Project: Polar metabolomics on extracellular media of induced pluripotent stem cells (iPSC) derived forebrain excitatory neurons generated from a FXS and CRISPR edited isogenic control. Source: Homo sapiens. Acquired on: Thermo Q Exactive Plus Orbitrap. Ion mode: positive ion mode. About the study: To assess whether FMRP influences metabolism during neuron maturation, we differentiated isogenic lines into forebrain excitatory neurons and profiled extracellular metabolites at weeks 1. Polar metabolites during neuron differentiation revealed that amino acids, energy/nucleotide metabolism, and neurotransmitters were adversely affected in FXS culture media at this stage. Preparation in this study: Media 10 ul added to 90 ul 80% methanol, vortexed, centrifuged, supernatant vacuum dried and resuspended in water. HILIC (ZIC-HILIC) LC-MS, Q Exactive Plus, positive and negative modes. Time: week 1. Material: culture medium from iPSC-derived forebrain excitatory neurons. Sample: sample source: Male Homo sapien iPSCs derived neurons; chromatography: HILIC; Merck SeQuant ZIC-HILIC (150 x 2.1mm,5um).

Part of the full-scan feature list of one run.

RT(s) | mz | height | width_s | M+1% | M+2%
447 | 156.102 | 4.3e4 | 29 | - | -
447 | 197.129 | 4.3e4 | 33 | - | -
447 | 124.059 | 4.0e4 | 10 | - | -
447 | 104.037 | 3.6e4 | 16 | - | -
447 | 277.082 | 3.4e4 | 7 | - | -
447 | 393.297 | 3.1e4 | 9 | - | -
447 | 185.092 | 2.6e4 | 17 | - | -
448 | 111.056 | 5.0e5 | 45 | 7 | -
448 | 111.092 | 4.1e5 | 26 | - | -
448 | 107.061 | 3.7e5 | 55 | - | -
448 | 113.071 | 3.2e5 | 79 | - | -
448 | 144.102 | 2.6e5 | 46 | - | -
448 | 207.107 | 1.1e5 | 45 | - | -
448 | 82.945 | 8.3e4 | 23 | - | -
448 | 284.197 | 7.7e4 | 20 | - | -
448 | 115.050 | 5.6e4 | 40 | - | -
448 | 164.082 | 5.1e4 | 36 | - | -
448 | 130.098 | 5.0e4 | 32 | - | -
448 | 214.942 | 4.7e4 | 22 | - | -
448 | 123.067 | 4.6e4 | 29 | - | -
448 | 85.051 | 3.0e4 | 10 | - | -
450 | 141.066 | 1.2e5 | 88 | - | -
450 | 114.111 | 8.1e4 | 62 | - | -
450 | 151.098 | 5.7e4 | 23 | - | -
450 | 137.059 | 5.3e4 | 35 | - | -
450 | 147.055 | 5.1e4 | 45 | - | -
450 | 178.098 | 4.9e4 | 10 | - | -
450 | 108.081 | 4.8e4 | 35 | - | -
450 | 173.916 | 4.4e4 | 19 | - | -
450 | 167.081 | 3.8e4 | 6 | - | -
451 | 172.060 | 8.2e4 | 17 | - | -
451 | 115.958 | 5.2e4 | 17 | - | -
451 | 297.159 | 4.0e4 | 22 | - | -
451 | 294.032 | 3.2e4 | 16 | - | -
453 | 181.061 | 3.1e5 | 12 | - | -
453 | 313.176 | 9.5e4 | 58 | - | -
453 | 137.071 | 7.4e4 | 71 | - | -
453 | 100.040 | 5.3e4 | 39 | - | -
453 | 131.060 | 4.1e4 | 14 | - | -
453 | 198.965 | 3.5e4 | 16 | - | -
453 | 270.148 | 3.1e4 | 6 | - | -
453 | 309.998 | 2.5e4 | 12 | - | -
454 | 124.087 | 3.2e5 | 76 | - | -
454 | 319.093 | 2.5e5 | 12 | - | -
454 | 145.097 | 1.4e5 | 88 | - | -
454 | 316.100 | 1.4e5 | 10 | - | -
454 | 341.075 | 8.4e4 | 12 | - | -
454 | 338.082 | 5.5e4 | 13 | - | -
454 | 227.103 | 4.1e4 | 6 | - | -
454 | 184.030 | 3.7e4 | 23 | - | -
455 | 145.134 | 3.1e5 | 94 | - | -
455 | 169.074 | 1.5e5 | 9 | - | -
455 | 180.087 | 1.3e5 | 16 | - | -
455 | 240.087 | 9.7e4 | 13 | - | -
455 | 118.083 | 9.3e4 | 29 | - | -
455 | 402.148 | 8.7e4 | 12 | - | -
455 | 192.102 | 5.4e4 | 29 | - | -
455 | 254.175 | 4.2e4 | 9 | - | -
455 | 150.066 | 3.6e4 | 10 | - | -
455 | 161.071 | 3.1e4 | 10 | - | -
455 | 194.081 | 2.8e4 | 14 | - | -
457 | 156.984 | 3.2e5 | 14 | - | -
457 | 248.113 | 2.9e5 | 13 | - | -
457 | 258.097 | 1.4e5 | 10 | - | -
457 | 230.102 | 1.3e5 | 12 | - | -
457 | 260.124 | 9.7e4 | 12 | - | -
457 | 241.102 | 5.8e4 | 45 | - | -
457 | 142.098 | 4.6e4 | 22 | - | -
457 | 194.129 | 3.9e4 | 9 | - | -
458 | 74.061 | 2.4e5 | 35 | - | -
458 | 308.134 | 6.7e4 | 19 | - | -
458 | 362.155 | 6.5e4 | 12 | - | -
458 | 342.118 | 4.4e4 | 13 | - | -
458 | 233.872 | 3.9e4 | 17 | - | -
458 | 143.004 | 3.6e4 | 16 | - | -
458 | 215.103 | 3.3e4 | 9 | - | -
458 | 194.010 | 3.2e4 | 17 | - | -
458 | 212.194 | 3.2e4 | 16 | - | -
460 | 713.066 | 1.0e5 | 10 | - | -
460 | 179.040 | 5.6e4 | 12 | - | -
460 | 501.054 | 5.5e4 | 13 | - | -
460 | 285.047 | 5.5e4 | 9 | - | -
460 | 174.994 | 5.4e4 | 14 | - | -
460 | 304.086 | 5.1e4 | 6 | - | -
460 | 163.133 | 4.8e4 | 39 | - | -
460 | 207.018 | 3.3e4 | 10 | - | -
461 | 196.097 | 1.3e5 | 22 | - | -
461 | 158.981 | 1.1e5 | 20 | - | -
461 | 338.050 | 9.7e4 | 12 | - | -
461 | 365.207 | 9.2e4 | 48 | - | -
461 | 711.069 | 8.7e4 | 12 | - | -
461 | 715.063 | 8.1e4 | 10 | - | -
461 | 200.008 | 8.0e4 | 20 | - | -
461 | 446.054 | 7.7e4 | 13 | - | -
461 | 336.053 | 7.3e4 | 9 | - | -
461 | 499.057 | 7.1e4 | 12 | - | -
461 | 340.047 | 6.8e4 | 13 | - | -
461 | 444.056 | 6.8e4 | 12 | - | -
461 | 448.051 | 5.2e4 | 10 | - | -
461 | 717.060 | 4.5e4 | 12 | - | -
461 | 152.107 | 4.4e4 | 7 | - | -
461 | 393.050 | 4.2e4 | 9 | - | -
461 | 166.061 | 2.9e4 | 12 | - | -
463 | 110.072 | 4.9e5 | 32 | - | -
463 | 156.984 | 3.1e5 | 7 | - | -
463 | 198.011 | 2.2e5 | 22 | - | -
463 | 183.086 | 1.8e5 | 7 | - | -
463 | 165.076 | 1.3e5 | 12 | - | -
463 | 129.055 | 1.2e5 | 12 | - | -
463 | 175.079 | 1.2e5 | 20 | - | -
463 | 147.065 | 1.1e5 | 12 | - | -
463 | 182.033 | 7.7e4 | 26 | - | -
463 | 158.118 | 7.6e4 | 64 | - | -
463 | 137.046 | 6.8e4 | 25 | - | -
463 | 128.107 | 6.3e4 | 97 | - | -
463 | 188.092 | 5.9e4 | 25 | - | -
463 | 177.043 | 5.8e4 | 10 | - | -
463 | 139.098 | 5.5e4 | 23 | - | -
463 | 83.050 | 5.3e4 | 17 | - | -
463 | 214.107 | 4.2e4 | 16 | - | -
463 | 219.106 | 4.1e4 | 14 | - | -
463 | 178.086 | 4.0e4 | 22 | - | -
463 | 101.060 | 3.4e4 | 25 | - | -
464 | 162.076 | 5.2e5 | 13 | - | -
464 | 146.081 | 4.1e5 | 40 | - | -
464 | 246.097 | 2.9e5 | 12 | - | -
464 | 216.086 | 8.4e4 | 12 | - | -
464 | 186.076 | 6.6e4 | 12 | - | -
464 | 159.092 | 4.2e4 | 23 | - | -
464 | 212.112 | 4.1e4 | 10 | - | -
464 | 174.957 | 3.9e4 | 13 | - | -
464 | 184.133 | 3.7e4 | 16 | - | -
464 | 236.164 | 3.5e4 | 23 | - | -
464 | 173.092 | 3.1e4 | 13 | - | -
466 | 144.066 | 5.0e5 | 74 | 10 | -
466 | 234.097 | 2.9e5 | 10 | - | -
466 | 347.094 | 2.0e5 | 14 | - | -
467 | 284.133 | 1.5e5 | 16 | - | -
467 | 150.077 | 6.7e4 | 22 | - | -
467 | 183.160 | 5.7e4 | 56 | - | -
467 | 188.128 | 5.7e4 | 19 | - | -
467 | 118.075 | 5.7e4 | 12 | - | -
467 | 170.129 | 5.5e4 | 40 | - | -
467 | 149.071 | 5.4e4 | 9 | - | -
467 | 228.123 | 4.6e4 | 22 | - | -
467 | 153.066 | 4.5e4 | 45 | - | -
467 | 206.067 | 3.5e4 | 33 | - | -
468 | 326.082 | 2.6e5 | 10 | - | -
468 | 118.082 | 1.3e5 | 50 | - | -
468 | 199.108 | 4.3e4 | 17 | - | -
468 | 234.149 | 4.3e4 | 23 | - | -
468 | 119.093 | 4.2e4 | 19 | - | -
468 | 178.098 | 3.7e4 | 19 | - | -
470 | 274.089 | 4.8e5 | 10 | 11 | -
470 | 190.107 | 2.6e5 | 62 | - | -
470 | 320.074 | 1.7e5 | 10 | - | -
470 | 515.189 | 1.3e5 | 10 | - | -
470 | 161.096 | 1.1e5 | 52 | - | -
470 | 403.133 | 9.7e4 | 14 | - | -
470 | 284.197 | 6.7e4 | 12 | - | -
470 | 195.088 | 6.3e4 | 50 | - | -
470 | 393.117 | 5.3e4 | 10 | - | -
470 | 134.081 | 5.1e4 | 30 | - | -
470 | 405.199 | 5.0e4 | 12 | - | -
470 | 174.087 | 4.7e4 | 9 | - | -
470 | 212.078 | 4.7e4 | 17 | - | -
470 | 156.138 | 4.1e4 | 19 | - | -
471 | 101.108 | 2.3e5 | 84 | - | -
471 | 118.091 | 1.3e5 | 59 | - | -
471 | 184.058 | 5.6e4 | 7 | - | -
471 | 182.165 | 4.9e4 | 9 | - | -
471 | 167.154 | 4.5e4 | 38 | - | -
471 | 403.111 | 3.8e4 | 10 | - | -
471 | 140.107 | 3.8e4 | 33 | - | -
473 | 198.043 | 1.7e5 | 12 | - | -
473 | 213.094 | 1.5e5 | 43 | - | -
473 | 440.093 | 1.3e5 | 16 | - | -
473 | 102.051 | 1.1e5 | 13 | - | -
473 | 215.094 | 1.1e5 | 35 | - | -
473 | 212.127 | 9.4e4 | 19 | - | -
473 | 400.244 | 7.7e4 | 62 | - | -
473 | 212.064 | 6.6e4 | 30 | - | -
473 | 154.123 | 5.0e4 | 12 | - | -
473 | 157.988 | 4.5e4 | 6 | - | -
473 | 100.051 | 4.2e4 | 22 | - | -
474 | 217.062 | 4.7e5 | 10 | - | -
474 | 214.067 | 3.4e5 | 16 | - | -
474 | 195.080 | 2.9e5 | 12 | - | -
474 | 299.052 | 2.1e5 | 22 | - | -
474 | 180.062 | 1.1e5 | 24 | - | -
474 | 120.074 | 1.1e5 | 9 | - | -
474 | 213.160 | 8.2e4 | 42 | - | -
476 | 127.123 | 1.6e5 | 9 | - | -
476 | 173.041 | 1.2e5 | 14 | - | -
476 | 283.075 | 1.2e5 | 19 | - | -
476 | 261.121 | 1.1e5 | 20 | - | -
476 | 217.067 | 9.0e4 | 16 | - | -
476 | 216.008 | 9.0e4 | 13 | - | -
476 | 458.065 | 7.4e4 | 12 | - | -
476 | 85.029 | 7.1e4 | 32 | - | -
